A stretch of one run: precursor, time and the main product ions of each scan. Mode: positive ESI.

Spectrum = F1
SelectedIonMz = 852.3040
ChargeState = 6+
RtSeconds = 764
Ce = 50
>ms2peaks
(473.873 71)
(869.919 78)
(2912.580 100)
//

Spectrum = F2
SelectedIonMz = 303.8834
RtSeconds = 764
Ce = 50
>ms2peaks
(58.065 40)
(91.054 100)
(208.883 8)
(212.237 25)
//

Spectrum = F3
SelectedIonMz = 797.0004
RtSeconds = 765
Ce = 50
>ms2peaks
(450.266 76)
(456.891 84)
(540.968 84)
(608.051 84)
(611.393 86)
(668.805 78)
(682.375 100)
(725.572 78)
(742.821 91)
//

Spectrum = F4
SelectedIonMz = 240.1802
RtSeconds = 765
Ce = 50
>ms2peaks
(56.302 100)
(59.040 89)
(61.221 83)
(141.724 86)
//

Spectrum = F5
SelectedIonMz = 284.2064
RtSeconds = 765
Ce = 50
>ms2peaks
(55.268 100)
(57.007 98)
(62.232 92)
(92.522 83)
(110.843 84)
(143.438 88)
(260.669 87)
//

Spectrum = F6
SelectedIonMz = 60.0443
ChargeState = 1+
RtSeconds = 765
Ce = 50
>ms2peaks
(42.034 2)
(43.018 39)
(46.902 1)
(60.044 100)
//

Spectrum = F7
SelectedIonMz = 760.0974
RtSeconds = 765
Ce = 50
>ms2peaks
(84.081 50)
(94.730 53)
(110.071 100)
(112.207 45)
(279.567 48)
(611.761 53)
//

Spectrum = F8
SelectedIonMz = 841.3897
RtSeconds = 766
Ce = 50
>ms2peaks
(480.900 82)
(767.437 100)
//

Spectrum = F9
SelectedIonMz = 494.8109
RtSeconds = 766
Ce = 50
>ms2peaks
(75.062 75)
(130.121 72)
(318.795 100)
(389.661 66)
//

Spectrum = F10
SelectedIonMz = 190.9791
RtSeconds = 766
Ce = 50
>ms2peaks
(90.212 84)
(94.163 98)
(94.185 89)
(105.963 100)
(108.408 69)
(157.492 68)
//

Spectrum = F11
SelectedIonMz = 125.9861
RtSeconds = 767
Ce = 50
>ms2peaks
(40.376 44)
(52.424 48)
(66.167 42)
(84.960 51)
(108.045 100)
//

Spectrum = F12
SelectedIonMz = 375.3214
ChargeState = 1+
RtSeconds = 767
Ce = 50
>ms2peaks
(51.197 73)
(51.292 72)
(60.457 79)
(65.048 73)
(85.476 79)
(94.138 82)
(147.888 73)
(228.420 100)
(330.866 98)
//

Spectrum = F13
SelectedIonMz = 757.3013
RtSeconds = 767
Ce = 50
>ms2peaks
(410.837 79)
(426.250 70)
(441.889 74)
(448.413 67)
(451.785 72)
(463.060 71)
(497.437 67)
(499.178 75)
(505.137 75)
(511.461 70)
(548.805 71)
(558.199 66)
(608.118 100)
(610.567 76)
(691.141 73)
(718.799 73)
(726.394 75)
(740.278 78)
(741.210 71)
//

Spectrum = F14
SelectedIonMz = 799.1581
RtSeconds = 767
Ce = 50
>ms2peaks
(84.081 57)
(86.096 47)
(110.071 100)
(120.081 30)
(129.102 34)
//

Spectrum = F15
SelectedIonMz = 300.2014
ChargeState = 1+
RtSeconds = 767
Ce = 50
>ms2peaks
(79.300 97)
(86.923 100)
(89.396 86)
(94.136 87)
(152.910 95)
(157.385 85)
(176.807 91)
//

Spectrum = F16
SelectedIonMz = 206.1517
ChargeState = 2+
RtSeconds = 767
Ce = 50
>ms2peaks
(51.344 19)
(69.701 21)
(70.065 20)
(84.081 30)
(141.853 18)
(144.454 18)
(179.342 16)
(182.274 15)
(206.152 100)
(237.250 17)
(292.614 16)
//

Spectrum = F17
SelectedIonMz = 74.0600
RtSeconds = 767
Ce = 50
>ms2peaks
(46.065 100)
(74.060 5)
//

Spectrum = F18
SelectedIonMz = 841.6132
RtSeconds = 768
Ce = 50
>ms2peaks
(654.365 93)
(666.023 92)
(767.450 100)
//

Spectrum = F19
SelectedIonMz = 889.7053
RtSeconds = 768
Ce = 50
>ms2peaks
(110.071 100)
(221.011 58)
(309.125 52)
(420.662 49)
//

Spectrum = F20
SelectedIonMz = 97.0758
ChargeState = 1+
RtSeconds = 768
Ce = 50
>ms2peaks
(49.754 11)
(97.076 100)
//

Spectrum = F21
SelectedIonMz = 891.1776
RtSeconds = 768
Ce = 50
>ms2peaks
(767.442 100)
//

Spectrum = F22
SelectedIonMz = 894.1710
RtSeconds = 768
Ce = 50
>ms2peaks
(490.846 100)
//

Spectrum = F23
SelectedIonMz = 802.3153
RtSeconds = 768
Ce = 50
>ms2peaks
(84.081 100)
(110.071 93)
(115.294 52)
(146.702 48)
(160.098 59)
(161.536 47)
//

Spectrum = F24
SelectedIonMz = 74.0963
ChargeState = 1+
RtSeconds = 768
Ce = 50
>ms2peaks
(46.065 11)
(74.096 100)
//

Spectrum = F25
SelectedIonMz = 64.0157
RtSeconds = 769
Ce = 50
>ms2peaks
(52.544 100)
//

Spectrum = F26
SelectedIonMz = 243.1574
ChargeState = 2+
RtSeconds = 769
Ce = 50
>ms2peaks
(52.494 45)
(53.521 43)
(57.564 49)
(65.153 42)
(70.065 59)
(84.044 72)
(84.081 100)
(89.571 43)
(146.908 45)
(272.414 54)
(301.661 47)
//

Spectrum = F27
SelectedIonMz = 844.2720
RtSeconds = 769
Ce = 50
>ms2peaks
(110.071 100)
(120.081 42)
(129.102 29)
//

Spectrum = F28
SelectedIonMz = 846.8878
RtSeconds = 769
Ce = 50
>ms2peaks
(110.071 100)
(129.103 38)
(134.139 21)
(166.058 29)
(213.988 20)
(261.978 19)
(437.933 24)
(683.758 24)
//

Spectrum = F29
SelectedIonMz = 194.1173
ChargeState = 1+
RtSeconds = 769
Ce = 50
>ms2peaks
(58.065 27)
(107.049 32)
(128.120 9)
(135.044 100)
(194.117 78)
//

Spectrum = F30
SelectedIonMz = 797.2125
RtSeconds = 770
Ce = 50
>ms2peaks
(406.679 60)
(412.189 66)
(448.051 67)
(461.840 75)
(479.869 88)
(483.098 66)
(532.713 72)
(572.219 65)
(578.506 66)
(621.038 85)
(626.477 63)
(636.203 59)
(636.597 60)
(650.545 75)
(654.353 100)
(694.681 79)
(751.693 76)
//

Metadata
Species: Homo sapiens (uninfected)
Mass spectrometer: Thermo Orbitrap Exploris 240
Time: 8 h
Health: uninfected
Treatment: vehicle (DMSO)
Material: red blood cells
Run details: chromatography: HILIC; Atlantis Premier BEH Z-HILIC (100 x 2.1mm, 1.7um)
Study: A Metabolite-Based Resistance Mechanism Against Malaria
